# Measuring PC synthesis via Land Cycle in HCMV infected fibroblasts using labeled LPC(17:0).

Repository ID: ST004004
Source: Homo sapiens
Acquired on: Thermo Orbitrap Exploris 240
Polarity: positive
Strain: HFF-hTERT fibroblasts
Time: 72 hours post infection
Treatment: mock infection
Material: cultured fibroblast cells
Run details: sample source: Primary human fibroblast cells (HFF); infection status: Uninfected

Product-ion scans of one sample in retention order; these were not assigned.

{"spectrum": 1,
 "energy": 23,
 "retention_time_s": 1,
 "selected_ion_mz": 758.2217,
 "mz_array": [108.9823,136.9224,149.0445,167.0554,221.0836,225.0431,239.0946,274.2927,281.0507,295.1033,299.0616,300.0623,341.0183,351.9993,355.0697,359.0283,415.0368,429.0878,429.1225,449.7447,503.1067,758.2203],
 "intensity_array": [4,4,19,13,24,13,21,4,35,9,100,5,11,4,48,39,46,65,5,4,61,7]}

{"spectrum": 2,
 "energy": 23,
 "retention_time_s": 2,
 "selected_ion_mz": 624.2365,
 "mz_array": [72.0421,82.9113,103.0524,136.9924,157.0588,287.3104,295.1028,321.8721,399.4138,443.1424,556.7158],
 "intensity_array": [71,65,79,81,85,85,89,82,100,84,77]}

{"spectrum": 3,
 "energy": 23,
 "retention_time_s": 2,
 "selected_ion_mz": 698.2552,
 "mz_array": [115.0934,146.1331,221.0844,228.8350,239.0949,295.1034,369.1224,405.1597,473.7653,633.2406,683.6826],
 "intensity_array": [42,50,49,48,100,84,96,42,43,48,42]}

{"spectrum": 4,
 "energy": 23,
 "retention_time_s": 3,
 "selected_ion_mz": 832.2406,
 "mz_array": [167.0556,221.0847,239.0956,281.0510,299.0624,355.0701,415.0354,429.0905,463.4753,505.2405,524.5334,579.2627],
 "intensity_array": [9,12,12,11,31,100,11,14,7,8,7,9]}

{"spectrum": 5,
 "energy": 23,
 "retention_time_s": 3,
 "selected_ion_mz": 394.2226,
 "mz_array": [51.1830,60.6601,69.1312,92.1466,109.6544,151.3507,236.4232,244.1657,339.2722],
 "intensity_array": [100,91,87,93,99,86,85,93,85]}

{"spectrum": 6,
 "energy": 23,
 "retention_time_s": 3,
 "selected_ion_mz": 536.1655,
 "mz_array": [103.1256,110.8501,136.0009,200.2116,281.0518,286.8629,299.0613,415.0360,494.5087,497.1775],
 "intensity_array": [33,39,30,43,44,38,100,51,39,41]}

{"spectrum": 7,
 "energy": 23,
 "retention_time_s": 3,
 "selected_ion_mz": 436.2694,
 "mz_array": [78.0821,102.0901,210.8000,234.0078],
 "intensity_array": [93,97,98,100]}

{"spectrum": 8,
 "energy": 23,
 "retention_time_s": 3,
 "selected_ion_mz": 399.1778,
 "mz_array": [52.9463,68.9020,193.9641,329.1062,334.2676,339.3665,399.1779],
 "intensity_array": [4,4,4,3,3,4,100]}

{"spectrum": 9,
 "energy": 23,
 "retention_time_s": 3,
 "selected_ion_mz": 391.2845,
 "mz_array": [85.0045,87.9496,197.9591,318.2261],
 "intensity_array": [100,82,83,91]}

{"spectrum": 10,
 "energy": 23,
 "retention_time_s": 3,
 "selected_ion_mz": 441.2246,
 "mz_array": [78.9505,82.9589,85.0127,108.1268,249.2986,296.0377,318.8431,334.3808,441.2245],
 "intensity_array": [5,5,5,5,5,5,5,5,100]}

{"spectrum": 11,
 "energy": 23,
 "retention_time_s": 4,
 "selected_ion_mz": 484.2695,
 "mz_array": [80.9526,181.0386,225.9215,279.8331,334.9863],
 "intensity_array": [100,73,71,70,73]}

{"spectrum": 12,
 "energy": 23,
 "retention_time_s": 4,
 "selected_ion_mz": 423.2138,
 "mz_array": [62.9214,66.9370,104.9874,232.0619,235.9363,293.2203,302.9958,423.2136],
 "intensity_array": [10,9,9,10,10,9,10,100]}

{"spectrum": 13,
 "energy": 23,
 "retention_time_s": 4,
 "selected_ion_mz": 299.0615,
 "mz_array": [58.0497,61.0370,165.1949,299.0620],
 "intensity_array": [49,49,50,100]}

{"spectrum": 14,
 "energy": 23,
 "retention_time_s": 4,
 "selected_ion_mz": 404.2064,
 "mz_array": [76.9399,79.0405,139.9956,310.2601,393.9059,398.2392],
 "intensity_array": [64,100,77,76,89,69]}

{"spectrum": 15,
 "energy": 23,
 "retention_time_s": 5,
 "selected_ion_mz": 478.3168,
 "mz_array": [59.0557,97.9146,169.0049,225.0516,231.2352,244.2368,268.7769,373.1344],
 "intensity_array": [77,74,100,86,74,75,78,73]}

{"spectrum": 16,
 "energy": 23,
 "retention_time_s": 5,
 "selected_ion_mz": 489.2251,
 "mz_array": [187.9344,340.9131,413.4863,489.2246],
 "intensity_array": [10,8,8,100]}

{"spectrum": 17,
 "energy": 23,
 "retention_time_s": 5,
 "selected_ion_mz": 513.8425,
 "mz_array": [60.4314,67.7785,78.1488,111.8579,137.5888,140.8064,224.4315,252.1341],
 "intensity_array": [100,97,100,95,89,91,99,99]}

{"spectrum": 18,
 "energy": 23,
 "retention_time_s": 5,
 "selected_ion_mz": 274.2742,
 "mz_array": [50.1227,56.4034,56.4246,74.4198,75.9699,87.6403,92.3992,97.9366,274.2736],
 "intensity_array": [9,10,8,9,11,11,10,9,100]}

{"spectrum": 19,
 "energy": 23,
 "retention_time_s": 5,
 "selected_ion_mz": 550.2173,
 "mz_array": [61.9749,63.4095,73.2984,87.1647,88.7228,105.3377,122.0099,133.2634,140.5271,232.1582,347.4692],
 "intensity_array": [87,89,97,85,87,86,88,83,100,90,91]}

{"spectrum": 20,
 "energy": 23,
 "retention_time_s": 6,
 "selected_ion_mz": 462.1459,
 "mz_array": [179.8418,197.0460,224.1682,246.8304,268.0333,336.1094,346.2739],
 "intensity_array": [81,76,81,76,100,86,81]}

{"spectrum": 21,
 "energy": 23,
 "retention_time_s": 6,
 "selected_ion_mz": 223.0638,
 "mz_array": [81.9557,131.9242,133.9409,223.0636],
 "intensity_array": [12,12,12,100]}

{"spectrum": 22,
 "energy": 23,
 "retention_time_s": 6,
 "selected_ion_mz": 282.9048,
 "mz_array": [67.9799,78.0501,102.9583,110.1010,149.9630,203.8075,239.0310,250.0598],
 "intensity_array": [93,76,86,80,88,100,84,88]}

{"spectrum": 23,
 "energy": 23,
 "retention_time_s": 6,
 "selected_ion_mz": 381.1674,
 "mz_array": [54.9946,139.9288,145.1297,153.1929,161.9506,212.0623,226.1830,264.1911,286.9323,361.3194,381.1675],
 "intensity_array": [8,8,8,8,8,8,7,8,10,8,100]}

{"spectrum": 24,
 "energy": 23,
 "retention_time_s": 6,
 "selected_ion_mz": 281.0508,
 "mz_array": [55.0804,164.9698,225.1324,281.0512],
 "intensity_array": [64,63,65,100]}

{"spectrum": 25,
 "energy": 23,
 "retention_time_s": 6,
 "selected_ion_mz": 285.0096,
 "mz_array": [165.1270,224.9625,228.8346],
 "intensity_array": [100,92,94]}

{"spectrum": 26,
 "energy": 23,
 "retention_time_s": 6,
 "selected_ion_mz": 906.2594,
 "mz_array": [160.0332,195.0614,205.0675,223.9980,311.2961,332.3962,352.3850,356.0717,489.6640],
 "intensity_array": [98,98,90,95,94,87,87,100,94]}

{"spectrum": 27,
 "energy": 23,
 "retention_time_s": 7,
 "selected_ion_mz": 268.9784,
 "mz_array": [135.8647,148.1246,167.2146,195.0381,227.2601],
 "intensity_array": [85,81,79,86,100]}

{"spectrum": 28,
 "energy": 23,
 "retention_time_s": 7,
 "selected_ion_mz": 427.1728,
 "mz_array": [64.0976,66.0501,66.0604,163.9976,289.8908,406.2365,427.1725],
 "intensity_array": [24,27,21,28,22,28,100]}

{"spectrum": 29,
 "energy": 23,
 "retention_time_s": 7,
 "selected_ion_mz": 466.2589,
 "mz_array": [76.9271,83.9960,108.0787,145.0630,166.0548,192.8837,277.7908,334.0793],
 "intensity_array": [99,77,81,100,85,81,82,93]}

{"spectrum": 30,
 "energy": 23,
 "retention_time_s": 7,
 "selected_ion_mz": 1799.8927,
 "mz_array": [182.4606,221.4613,428.3250,431.4509,435.7472,540.7749,558.1551,662.1016,763.4026],
 "intensity_array": [74,70,71,78,76,66,100,80,95]}

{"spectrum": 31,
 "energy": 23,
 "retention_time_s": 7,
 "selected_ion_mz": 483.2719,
 "mz_array": [152.0493,168.0269,182.8162,483.2702],
 "intensity_array": [13,12,14,100]}

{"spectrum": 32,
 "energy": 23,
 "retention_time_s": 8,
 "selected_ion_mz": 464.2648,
 "mz_array": [52.8898,53.1154,53.9721,58.3068,70.2601,72.7476,119.8103,145.4942,163.8679,165.4774,378.8547],
 "intensity_array": [100,89,81,69,75,84,86,79,87,86,92]}

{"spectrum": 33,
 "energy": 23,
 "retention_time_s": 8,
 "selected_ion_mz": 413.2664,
 "mz_array": [91.9958,110.0498,394.8283,413.2681],
 "intensity_array": [19,18,20,100]}

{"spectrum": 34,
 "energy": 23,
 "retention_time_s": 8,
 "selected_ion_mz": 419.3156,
 "mz_array": [51.7058,60.9481,62.5468,68.6831,74.6652,81.2129,86.1611,103.1450,119.8693,147.0344,192.5532],
 "intensity_array": [97,100,89,80,96,98,86,93,87,96,100]}

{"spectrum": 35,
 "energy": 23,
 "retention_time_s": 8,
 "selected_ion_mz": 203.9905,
 "mz_array": [45.8925,55.1307,55.4093,58.4055,81.2093,127.5921,142.2905,203.9905],
 "intensity_array": [16,14,15,17,16,17,15,100]}

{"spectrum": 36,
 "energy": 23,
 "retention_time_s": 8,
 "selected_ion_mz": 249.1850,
 "mz_array": [57.0145,65.8965,94.8887,201.0704,202.0654,249.1847],
 "intensity_array": [30,36,28,41,51,100]}

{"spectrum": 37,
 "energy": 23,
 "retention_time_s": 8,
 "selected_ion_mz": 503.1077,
 "mz_array": [66.0204,80.0714,121.0514,135.0274,142.9622,149.0448,281.0508,299.0620,344.9759,359.0287,414.8686,415.0374],
 "intensity_array": [33,30,29,28,29,39,34,100,43,43,32,87]}

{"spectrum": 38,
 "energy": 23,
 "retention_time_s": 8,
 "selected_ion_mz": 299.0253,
 "mz_array": [83.0207,248.9547],
 "intensity_array": [97,100]}

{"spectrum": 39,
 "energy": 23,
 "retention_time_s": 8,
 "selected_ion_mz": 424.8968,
 "mz_array": [191.1094,291.7339,383.7726],
 "intensity_array": [91,100,99]}

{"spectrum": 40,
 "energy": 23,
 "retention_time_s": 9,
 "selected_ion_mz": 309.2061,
 "mz_array": [98.0812,119.7566,150.8002,278.1162,309.2057],
 "intensity_array": [69,68,69,69,100]}
